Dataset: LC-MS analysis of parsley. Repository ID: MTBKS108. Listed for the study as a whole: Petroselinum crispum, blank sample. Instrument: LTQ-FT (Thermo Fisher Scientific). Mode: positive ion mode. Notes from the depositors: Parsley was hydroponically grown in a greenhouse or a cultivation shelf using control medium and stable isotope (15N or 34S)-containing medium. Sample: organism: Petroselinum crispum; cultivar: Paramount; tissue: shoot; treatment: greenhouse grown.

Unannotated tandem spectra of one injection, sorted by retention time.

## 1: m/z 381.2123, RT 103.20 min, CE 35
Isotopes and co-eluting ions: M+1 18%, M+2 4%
354.2018 999
361.1628 939
325.3593 869
256.9658 621
238.9977 576
185.1225 543
280.9579 516
247.2467 497
255.2650 474
301.3584 421
327.1318 340
345.2541 334
216.1617 319
355.0915 316
366.2260 314
225.1273 310
323.3018 266

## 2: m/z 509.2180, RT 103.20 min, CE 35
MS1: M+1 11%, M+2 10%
491.2626 999
318.1207 973
180.1686 800
249.2016 682
353.0494 640
434.2219 578
509.2111 500
451.7727 413
197.8522 355
241.2780 313
351.3380 251
352.2443 230
229.1819 230
340.1979 229
452.4783 209

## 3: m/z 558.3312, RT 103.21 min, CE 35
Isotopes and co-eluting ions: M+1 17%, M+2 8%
540.6203 999
251.0562 715
383.8841 382
514.0959 353
380.7152 283
258.2944 239
501.5182 233
539.7128 214
498.4046 211
500.1913 207
527.5820 203
283.0848 201
267.1155 177
409.2365 167
381.3524 165
381.9753 165
254.9638 154
265.0309 152
398.2231 151
403.7955 140
463.3954 130
499.4847 129
488.2532 127
253.2408 121
473.3282 108
417.4052 102
541.3681 100
418.1495 100

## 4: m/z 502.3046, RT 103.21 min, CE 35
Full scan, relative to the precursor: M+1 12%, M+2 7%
252.0986 999
251.0467 959
163.0376 222
208.0762 207
206.9338 189
164.0867 150
381.9897 148
147.0523 120
381.0115 99
220.2249 59
190.9831 49
340.1344 48
338.7572 46
296.1128 44
295.1077 42
147.9875 37
222.0418 24
220.9672 19
191.9689 19
379.7370 16
485.5448 15
306.9238 11
264.0443 11
202.9499 10

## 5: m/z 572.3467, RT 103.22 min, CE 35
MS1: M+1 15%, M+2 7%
555.1646 999
265.1231 760
515.4323 523
513.2182 400
555.9948 259
529.5162 253
377.1736 241
391.4504 210
311.2780 202
483.3880 201
363.3311 164
246.9623 157
541.1407 151
255.2370 150
197.2040 149
327.2419 147
537.7589 135
422.0862 129
401.0130 126
353.2231 124
499.3161 121
441.4926 117
435.5351 109
500.7816 109
383.0190 103
406.2195 103
329.3001 102
433.4827 96

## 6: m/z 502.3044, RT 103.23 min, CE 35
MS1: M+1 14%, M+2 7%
252.1261 999
251.0763 997
163.0268 257
381.8424 235
207.1023 206
208.0939 167
146.9916 135
164.0276 106
380.7032 80
218.9153 54
295.9767 50
294.9628 49
219.9249 49
339.9468 49
148.0103 39
190.7993 36
221.9654 27
338.9163 27
221.0025 26
191.8843 23
175.1210 17
204.0777 15
203.1403 13
489.3890 13
292.0742 13
485.4715 12
263.0517 11

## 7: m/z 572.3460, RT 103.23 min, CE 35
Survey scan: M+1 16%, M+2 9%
554.9512 999
515.5065 913
485.3137 794
265.0906 688
555.7407 557
513.5418 440
529.3264 353
333.1293 333
441.3302 330
473.5279 301
429.2304 286
511.5209 277
455.2943 270
545.1599 225
383.3054 199
182.2352 187
499.1029 178
279.0612 177
267.1890 171
245.2650 150
459.2863 134
427.3690 128
527.5205 127
413.3755 127
542.2227 127
322.0027 121
201.1332 118
221.0873 112

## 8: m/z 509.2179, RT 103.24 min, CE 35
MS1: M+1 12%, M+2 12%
493.1201 999
479.7586 542
351.2173 394
355.2324 297
464.4427 281
367.3520 236
455.4694 233
215.1596 228
338.3697 210
295.1406 206
381.2353 147
365.3666 145
456.5388 135
492.2965 126
148.8642 87

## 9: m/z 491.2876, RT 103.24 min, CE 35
253.0477 999
254.1326 802
383.9801 745
252.0537 686
381.9562 517
382.9757 463
251.0689 402
146.9638 199
209.0071 195
341.0662 167
381.0006 165
341.9672 147
340.1370 144
208.0677 128
165.0234 96
210.1128 85
207.0478 84
147.9767 53
166.0536 50
296.0964 48
297.9467 48
164.1099 42
339.3045 42
190.9949 39
296.9245 38
163.1497 36
473.2661 31
221.0242 20

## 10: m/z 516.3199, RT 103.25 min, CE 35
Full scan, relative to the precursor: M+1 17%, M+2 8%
251.0720 999
252.1156 904
382.0041 194
499.3698 186
162.9680 177
381.0294 170
443.2347 134
208.0032 115
207.1465 98
367.1094 95
429.3422 87
338.3232 84
455.2894 83
191.2375 78
192.1286 62
329.2245 55
339.1696 53
459.1650 49
351.2684 40
271.1725 35
462.2672 34
503.2270 32
263.0431 30
459.7739 30
195.0598 27
294.9453 27
276.9818 26
388.8134 23

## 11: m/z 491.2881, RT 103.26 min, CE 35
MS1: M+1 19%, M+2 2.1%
253.0601 999
254.1185 705
383.8751 695
252.0393 624
382.9261 439
382.0058 361
250.9671 314
341.7769 193
208.9962 160
340.8950 155
146.9596 135
381.1657 119
339.9204 101
208.1005 94
165.0210 82
191.0876 78
147.9593 65
210.0308 58
338.9460 52
207.1475 48
163.0969 47
165.9897 43
192.0260 37
164.0320 27
298.0004 25
221.0964 25
295.2090 25
380.0770 21

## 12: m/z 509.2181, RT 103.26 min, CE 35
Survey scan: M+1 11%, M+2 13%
493.5202 999
492.5175 576
379.3594 255
361.6908 224
295.1575 201
265.2200 196
353.3066 169
321.3636 159
451.3844 148
371.3704 146
421.5129 136
346.1385 104
299.1541 99
367.1779 98
251.1406 93
434.2874 93
465.3013 91
494.7845 82
314.9165 71
467.1884 71
281.1862 66
230.7881 60
423.1919 49

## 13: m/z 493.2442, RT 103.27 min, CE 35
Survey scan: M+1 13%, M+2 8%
439.3673 999
363.2978 341
230.9451 266
437.2936 251
477.4999 232
383.3857 205
407.2886 165
332.9090 103
376.9645 76
384.9003 71
435.3180 65
347.2863 62
232.2761 54
224.1389 50
187.9520 45
252.1239 41
321.3331 39
395.1776 36
365.1662 35
241.1681 33
449.2792 33
191.2471 30
233.0157 30
476.2014 30
304.2752 24
420.4571 21

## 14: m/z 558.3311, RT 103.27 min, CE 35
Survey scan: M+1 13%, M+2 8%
501.5516 999
223.0818 896
527.4050 705
541.3464 675
429.1718 233
382.2031 223
353.1958 191
499.0470 173
251.0806 163
499.7275 161
380.9312 139
305.0229 130
542.2332 121
327.2564 118
181.0457 109
485.4510 105
459.6653 104
397.2070 103
471.0808 103
411.2952 97
517.2328 89
325.0654 80
335.3333 79
447.7008 76
489.3218 67
263.2223 66
476.7616 66
337.2415 65

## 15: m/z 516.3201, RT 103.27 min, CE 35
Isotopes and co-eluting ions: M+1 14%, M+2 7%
250.9867 999
252.1033 797
499.6596 364
381.9216 290
498.8542 237
459.3574 236
207.0918 219
380.8373 154
163.0911 147
164.1540 140
417.3729 140
443.2935 133
357.3000 114
458.7447 100
192.9406 99
429.4305 93
339.1705 89
208.2039 75
291.0444 67
463.4582 65
296.9730 65
203.1048 64
473.3196 64
191.2180 61
475.3210 56
146.9421 55
375.3239 49
293.0887 48

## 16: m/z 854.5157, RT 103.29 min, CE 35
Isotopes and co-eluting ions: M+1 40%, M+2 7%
494.9789 999
277.1023 765
450.8563 541
538.7907 519
336.9540 441
602.0701 428
278.9382 419
321.0788 370
364.9411 326
310.0955 298
264.9800 275
646.0863 253
308.9681 239
582.5595 234
558.2039 187
293.0314 184
323.0771 165
494.2894 161
354.1622 151
263.1818 125
366.9440 104
690.1273 100
453.1006 92
348.8828 90
409.0061 89
557.5631 86
537.8679 85
266.0962 82

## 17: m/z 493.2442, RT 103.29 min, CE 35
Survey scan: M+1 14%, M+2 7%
439.1612 999
231.1311 351
182.9697 267
477.0782 261
435.5002 186
353.2194 101
449.1912 93
307.0432 91
419.1493 89
309.3769 86
365.3847 82
351.1442 80
235.1890 79
323.2928 78
421.0715 73
253.1974 72
279.0291 65
389.0190 64
310.1126 63
367.3601 60
233.1961 49
335.2890 44
405.2951 41
203.1384 40
475.9463 38
265.1969 32
350.3927 29
143.1466 26

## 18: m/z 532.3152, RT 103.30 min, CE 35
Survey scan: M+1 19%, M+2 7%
207.0132 999
162.9913 393
251.0665 373
424.8940 304
294.7842 231
263.0556 216
424.2657 75
382.7821 67
350.7707 66
191.0221 53
235.0062 48
306.9482 31
335.0745 27
219.0284 25
176.9505 23
221.0745 19
338.8380 17
158.9829 17
503.5298 16
473.5571 14
381.0038 13
237.0559 11
513.2510 10

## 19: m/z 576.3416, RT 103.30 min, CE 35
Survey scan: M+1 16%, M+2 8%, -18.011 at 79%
221.0205 999
251.0561 791
207.0110 496
262.9832 294
219.0186 209
190.9393 156
222.1116 128
294.9154 111
278.9003 107
163.0694 101
297.1663 90
306.9977 81
350.9168 76
252.1307 75
235.0643 56
264.9970 52
177.1052 51
468.8409 47
208.1149 44
309.1139 42
264.1424 39
238.8617 39
175.0359 35
338.9189 27
237.0703 23
205.0844 20
394.8455 20
203.1464 18

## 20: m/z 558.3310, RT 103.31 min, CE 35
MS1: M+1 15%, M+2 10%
501.3356 999
223.0413 726
527.3420 573
541.5299 507
515.0237 303
540.6566 207
369.2378 186
443.3098 179
359.3961 174
427.3455 152
269.3075 150
522.5952 143
502.3386 141
411.0526 141
512.5250 140
473.3701 137
467.5322 127
163.1215 125
457.3011 104
338.8669 101
279.0752 100
391.4312 94
453.4855 94
509.3434 92
405.6559 92
249.1594 86
313.2813 82
253.2626 79

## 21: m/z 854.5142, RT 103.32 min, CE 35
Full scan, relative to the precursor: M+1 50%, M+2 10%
494.7070 999
277.0313 581
451.1068 342
538.8860 323
278.9648 304
320.9724 287
337.1257 285
602.0746 265
450.4370 245
354.2522 216
557.9757 214
322.8738 207
293.1130 207
582.6360 185
646.2682 150
365.0857 149
309.1746 140
408.8871 138
538.1096 132
264.9615 113
310.1197 98
324.9868 94
381.1554 75
452.7896 73
260.9361 71
407.1439 68
266.0800 68
297.2473 66

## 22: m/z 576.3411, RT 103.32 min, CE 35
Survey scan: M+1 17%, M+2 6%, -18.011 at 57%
221.0756 999
251.0186 814
207.0444 549
263.0337 286
218.9295 231
190.9970 171
222.0110 131
162.9852 99
278.9724 95
294.8937 94
297.1428 91
252.1161 79
306.9134 78
350.8172 72
309.0470 63
235.0561 58
177.0426 52
468.7778 50
338.7856 47
264.9844 46
238.7638 43
208.0298 42
264.1374 37
175.0876 28
237.0997 18
238.0869 17
205.0244 17
266.0005 17

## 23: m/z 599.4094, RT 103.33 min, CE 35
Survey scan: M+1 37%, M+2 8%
581.3750 999
221.1394 697
419.2946 490
507.2571 390
391.3270 349
543.3435 322
431.4160 292
223.0836 208
299.2703 190
387.2839 172
365.4046 151
377.2464 142
413.2845 141
563.4013 130
195.0968 112
208.9549 109
287.2420 107
389.3093 102
313.2434 102
251.1861 101
247.1736 99
375.1969 99
203.1185 98
197.0961 91
249.1984 91
541.5494 90
181.1186 83
315.2137 79

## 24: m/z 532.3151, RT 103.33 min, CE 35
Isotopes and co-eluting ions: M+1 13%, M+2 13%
207.0015 999
251.1084 367
163.0244 362
424.8965 311
295.0029 174
263.0863 166
350.8692 83
190.9571 74
382.7385 70
234.9035 52
294.3204 41
424.2163 40
306.8851 39
334.9431 28
158.9900 23
176.9997 23
218.9237 22
514.3778 21
339.1115 19
473.3358 15
221.0583 14
513.3669 14
338.3778 13

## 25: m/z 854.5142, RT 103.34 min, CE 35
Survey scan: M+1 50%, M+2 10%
496.0201 999
277.0156 990
494.9534 984
450.8129 837
451.8732 762
336.9582 712
278.2269 527
540.0560 490
539.0216 468
310.1070 415
603.2206 394
320.9383 345
279.1134 335
322.0000 335
354.2210 320
308.9708 314
264.9784 303
408.1829 302
381.0481 294
365.9520 251
292.9352 244
583.3347 230
355.2654 226
558.1514 223
647.2274 221
602.3290 213
797.6442 209
338.0894 207

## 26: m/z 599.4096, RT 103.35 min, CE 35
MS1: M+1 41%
581.5270 999
419.4093 682
391.4449 499
221.1780 487
541.4493 333
543.4322 315
431.2451 241
299.3131 239
507.4923 205
311.2654 189
223.1067 183
209.2088 175
365.2225 170
247.1742 170
413.3143 156
319.1315 134
387.2971 132
375.1829 127
443.4976 121
557.4317 121
207.1090 115
377.3928 115
195.0007 109
251.2733 108
275.2363 106
249.1049 105
351.0695 104
327.3039 102

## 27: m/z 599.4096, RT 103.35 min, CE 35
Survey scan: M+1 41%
582.4627 999
420.3888 473
221.0757 298
556.6922 294
419.3956 280
229.0202 209
504.5131 198
502.3671 195
262.9439 192
482.2528 168
318.0581 167
402.1096 165
540.9725 162
246.2111 146
384.3799 143
274.2412 138
261.1457 132
327.8745 128
378.1221 127
440.0743 123
390.4814 120
304.1550 119
544.3703 118
269.3182 117
238.2071 117
468.3190 114
207.8656 114
557.4417 113

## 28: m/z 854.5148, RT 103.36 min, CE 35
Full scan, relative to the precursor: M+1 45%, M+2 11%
276.9786 999
337.0441 911
278.1795 812
451.8682 788
450.8004 755
495.5957 596
559.1460 595
293.0438 581
354.1382 573
603.2208 502
407.8947 459
380.9151 442
322.0488 424
323.0607 387
406.7575 376
310.1558 355
538.5934 329
365.1302 324
837.7354 315
320.6998 302
398.2695 289
279.0377 287
338.0290 285
399.2778 280
264.9854 264
767.5840 222
540.0884 221
309.0753 205

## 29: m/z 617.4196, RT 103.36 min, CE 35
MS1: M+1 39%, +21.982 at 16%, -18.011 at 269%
599.6068 999
559.3845 849
529.4235 394
555.5283 390
557.5333 362
598.9228 290
221.2681 194
573.3653 146
485.5468 143
487.3096 135
571.5615 131
581.7038 121
253.1818 116
319.3363 115
431.4598 90
527.1348 82
353.1172 77
385.2610 76
459.3779 75
443.4051 71
517.5349 69
307.2235 68
284.1767 67
477.1970 62
454.3972 59
489.5714 59
585.3042 58
469.2845 57

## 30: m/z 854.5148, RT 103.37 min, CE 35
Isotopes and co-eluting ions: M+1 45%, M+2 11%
452.9692 999
604.2507 940
797.5662 931
450.8354 890
380.8589 857
278.3284 800
322.8075 792
496.1020 743
497.1321 664
837.6075 653
451.8994 633
408.8364 624
279.0084 615
321.8162 588
838.7507 549
337.2542 530
354.0109 490
277.0575 475
798.6404 457
495.0150 455
367.0807 444
560.0041 377
292.7250 371
559.2446 360
383.0221 335
540.5084 331
541.1557 329
417.4136 325

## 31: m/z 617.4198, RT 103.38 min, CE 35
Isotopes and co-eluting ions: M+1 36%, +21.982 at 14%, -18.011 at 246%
599.4628 999
559.4011 522
529.2531 181
431.5168 172
555.5386 162
557.3613 155
531.3419 103
473.2406 102
515.3133 99
391.0113 87
445.2134 86
512.8647 76
573.5716 56
248.8597 54
353.4260 50
544.6346 49
485.4451 49
371.0686 47
369.2832 43
284.0616 43
403.4951 42
387.2024 42
477.4606 41
195.2141 41
571.5703 39
487.2335 37
255.1453 36
429.1604 35

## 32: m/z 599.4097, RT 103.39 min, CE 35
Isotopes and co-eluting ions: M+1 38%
582.3744 999
544.4161 306
420.3116 280
221.2416 233
392.2385 215
508.3205 212
419.2637 170
542.4767 156
564.4001 123
366.2743 118
300.1298 114
222.2121 110
516.3250 90
432.5035 84
378.1824 80
391.3682 79
375.2378 71
558.3708 70
180.9606 70
376.3324 66
210.2421 65
377.3527 64
237.2033 63
444.3934 63
275.0760 63
287.3040 61
312.2253 60
386.4511 60

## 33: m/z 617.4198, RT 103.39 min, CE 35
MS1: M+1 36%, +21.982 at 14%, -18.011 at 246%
600.2448 999
560.5800 234
558.6166 233
559.5200 170
459.5204 142
528.6165 130
458.4842 124
190.9573 119
376.4625 114
373.9687 87
555.2177 85
600.9172 83
292.9417 72
581.5119 72
591.4552 69
360.4136 57
532.8339 52
338.1494 52
553.5878 52
514.4510 48
556.6467 47
503.8251 44
447.3311 44
531.0754 42
590.0865 41
574.3464 41
319.3384 34
266.1582 34

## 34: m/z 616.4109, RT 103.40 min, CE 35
598.6562 999
598.0411 688
557.5571 559
528.1883 556
572.3460 483
558.5528 419
556.5377 319
324.0419 272
286.0012 259
523.3010 248
588.4725 225
586.4980 211
539.7277 200
559.5004 195
357.1306 186
297.9100 176
346.3375 175
324.9820 167
524.6229 145
542.4886 144
246.1181 138
510.2017 127
428.2002 118
388.2654 117
177.1444 113
560.2996 112
288.1014 112
526.5450 96

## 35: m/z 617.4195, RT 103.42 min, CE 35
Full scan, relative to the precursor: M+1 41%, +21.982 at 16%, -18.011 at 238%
600.6661 999
556.3742 477
543.9506 351
559.2164 292
514.3668 256
434.4533 178
180.1769 174
458.5303 170
560.4645 149
526.5611 140
548.3344 131
450.1401 122
306.0461 121
208.9642 115
574.6396 112
315.2884 106
601.6530 104
446.7706 100
588.3896 91
572.4261 88
599.6131 84
500.5481 67
504.5266 62
518.2311 56
404.3456 50

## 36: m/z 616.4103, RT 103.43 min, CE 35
598.6032 999
597.8513 384
554.9193 318
557.5152 311
392.1117 310
317.9877 230
558.5948 207
444.3387 197
388.3544 190
545.5779 184
275.1548 179
528.3898 167
484.3159 158
234.8812 146
516.4850 127
574.4970 106
475.5323 106
489.5699 105
329.3076 100
502.7228 94
501.1993 93
189.1286 93
465.9868 90
303.3431 89
584.4494 88
572.8365 84
571.1449 84
307.3302 80

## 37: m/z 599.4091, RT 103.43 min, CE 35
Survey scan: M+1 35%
543.5645 999
583.4244 676
557.6725 444
500.0681 388
541.6223 306
565.6130 293
513.6612 277
414.2996 260
469.2321 256
223.2807 236
376.3047 209
366.2391 190
261.1447 188
260.2678 176
573.7906 168
503.6024 166
392.2968 164
413.3636 154
319.3394 153
545.2816 147
391.3734 144
431.6609 139
358.2743 133
388.4069 124
450.2470 124
417.3684 122
332.8784 122
285.3356 101

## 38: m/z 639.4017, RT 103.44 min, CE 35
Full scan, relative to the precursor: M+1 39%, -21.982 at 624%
581.4050 999
547.4388 172
533.4113 105
489.3962 61
475.2794 51
441.3300 39
621.4230 29
383.2719 19

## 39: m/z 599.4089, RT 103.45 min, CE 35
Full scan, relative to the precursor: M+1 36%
583.5511 999
543.6234 447
222.9386 231
420.2274 217
541.2659 158
559.4446 152
311.1436 142
393.1974 142
433.4355 135
513.4958 122
569.4414 117
275.1296 108
181.8185 107
548.3716 104
491.4873 101
371.2565 95
508.4722 92
427.1307 88
555.7692 88
501.3570 84
237.1605 82
291.7387 82
458.2749 82
247.2994 80
483.4289 79
571.2034 76
315.3823 76
460.3264 75

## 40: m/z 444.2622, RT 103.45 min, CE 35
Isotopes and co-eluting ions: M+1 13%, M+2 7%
336.9454 999
295.0748 213
336.3051 178
146.9301 65
207.0479 10

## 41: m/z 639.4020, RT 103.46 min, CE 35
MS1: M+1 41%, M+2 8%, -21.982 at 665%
581.4241 999
547.3782 124
533.3539 73
475.3878 42
489.3101 27
621.4187 26
441.3871 23

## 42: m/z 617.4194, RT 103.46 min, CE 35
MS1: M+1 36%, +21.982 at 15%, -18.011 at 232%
601.5785 999
561.2053 432
557.4470 289
600.9283 142
331.0240 141
437.2177 130
391.4585 121
531.2586 114
600.2974 105
317.1067 104
499.3724 89
450.2798 89
573.4285 88
389.3854 82
547.4727 67
491.3649 65
529.4685 65
577.7052 64
343.0363 52
513.1028 52
335.3787 49
583.0666 46
419.4151 44
505.4487 38
559.7898 38
541.7110 38
295.2830 32
401.2186 32

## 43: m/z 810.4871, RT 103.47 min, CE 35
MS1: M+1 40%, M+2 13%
494.9807 999
276.9913 649
450.9576 634
232.9917 428
538.7704 372
602.0562 369
320.9144 322
235.1208 312
279.0322 283
558.0070 262
364.8115 241
309.0326 235
293.0380 200
265.0584 200
310.1380 186
494.2068 151
266.0690 127
408.8127 119
248.9401 112
406.9196 102
449.9622 98
452.7065 97
323.1927 97
263.0429 95
646.2495 92
394.4527 86
791.6216 57
348.8087 56

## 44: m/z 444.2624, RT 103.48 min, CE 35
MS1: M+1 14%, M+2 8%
337.1044 999
294.9917 222
146.9581 90
207.1488 13

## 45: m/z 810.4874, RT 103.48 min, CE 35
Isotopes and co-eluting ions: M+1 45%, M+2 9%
494.9234 999
277.0832 773
450.9072 736
233.0822 502
538.9670 388
278.9573 381
602.0606 368
309.0353 325
320.9136 310
292.9667 292
264.9659 282
235.0771 276
558.0075 253
310.1648 226
364.6683 195
449.9957 187
409.1713 151
248.8744 148
646.1752 147
404.8640 129
538.1621 126
266.1023 121
322.9737 107
408.4800 94
365.3286 91
337.1635 91
494.0336 84
263.1741 79

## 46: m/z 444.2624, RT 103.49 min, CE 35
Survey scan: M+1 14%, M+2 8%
337.8931 999
336.9126 364
296.1057 176
295.1667 104
336.2254 81
147.0714 66
371.1684 44
148.0637 34
313.2032 29
427.4409 26
387.4787 22
357.3336 21
195.0728 16
430.3986 15
401.1216 15
271.2334 15
222.1050 15
355.3384 14
237.2758 13
301.1302 13
285.1305 12
385.3239 12
399.4860 12
255.1601 12
305.3273 11
208.0516 11
264.3067 10
277.2242 10

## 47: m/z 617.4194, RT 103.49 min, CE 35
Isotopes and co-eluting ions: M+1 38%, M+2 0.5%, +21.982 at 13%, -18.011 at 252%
601.0704 999
561.4305 901
531.4050 675
601.9134 514
559.5447 244
583.5638 236
535.6633 210
475.6509 194
497.7303 187
422.9587 180
435.2947 169
249.1063 169
499.6848 157
519.3462 152
562.5200 151
459.4225 138
555.7656 132
574.1778 132
349.3613 130
421.4515 124
287.3316 119
573.1807 113
560.3922 100
528.9536 94
557.0414 79
211.2244 75
537.3752 75
460.8413 69

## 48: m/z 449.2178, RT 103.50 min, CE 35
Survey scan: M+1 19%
431.2370 999
391.3502 807
389.2524 462
361.3017 350
339.9779 292
375.1371 268
405.4434 188
306.7037 175
337.2084 168
403.1698 160
335.2641 128
341.9977 127
430.2442 117
404.7571 111
363.2268 107
168.8052 106
338.8966 104
213.1653 95
287.0192 93
336.3645 93
299.2425 83
432.4133 83
334.0060 80
220.1876 80
357.4255 78
390.3446 71
305.1895 69
313.1833 63

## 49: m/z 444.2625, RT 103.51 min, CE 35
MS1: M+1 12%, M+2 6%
338.0945 999
337.1691 771
296.0119 219
294.9298 137
336.3701 89
146.9408 86
208.1380 20
371.2511 17
313.2094 14
413.8638 14
237.2313 13
197.0750 13
221.8172 13
206.9989 12
148.0700 12

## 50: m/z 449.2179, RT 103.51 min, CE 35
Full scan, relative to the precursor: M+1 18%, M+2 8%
431.4422 999
391.2672 863
341.9480 490
389.4738 371
340.0469 329
338.8918 293
361.3146 271
340.8463 229
298.2600 221
399.9246 219
430.4664 207
403.4394 195
307.2736 194
229.2777 184
319.2267 183
337.2897 172
277.0524 169
345.1909 128
405.4663 112
213.0885 111
373.0853 105
321.3663 105
156.0449 103
413.7879 94
360.2548 93
387.2151 93
153.1310 90
241.1058 89

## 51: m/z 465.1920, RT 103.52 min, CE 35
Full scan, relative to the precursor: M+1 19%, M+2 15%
447.3855 999
407.1517 555
405.3634 464
446.4285 244
351.2693 201
289.2295 201
293.1760 200
404.3551 190
421.1573 187
403.1833 185
261.0810 142
391.4203 125
279.1047 124
265.2374 119
429.3231 117
342.2148 103
339.3221 102
307.3438 98
377.2521 93
349.2458 81
363.4330 81
375.3002 79
419.1509 79
217.2302 78
361.1598 74
365.2410 72
237.1837 70
319.2200 68
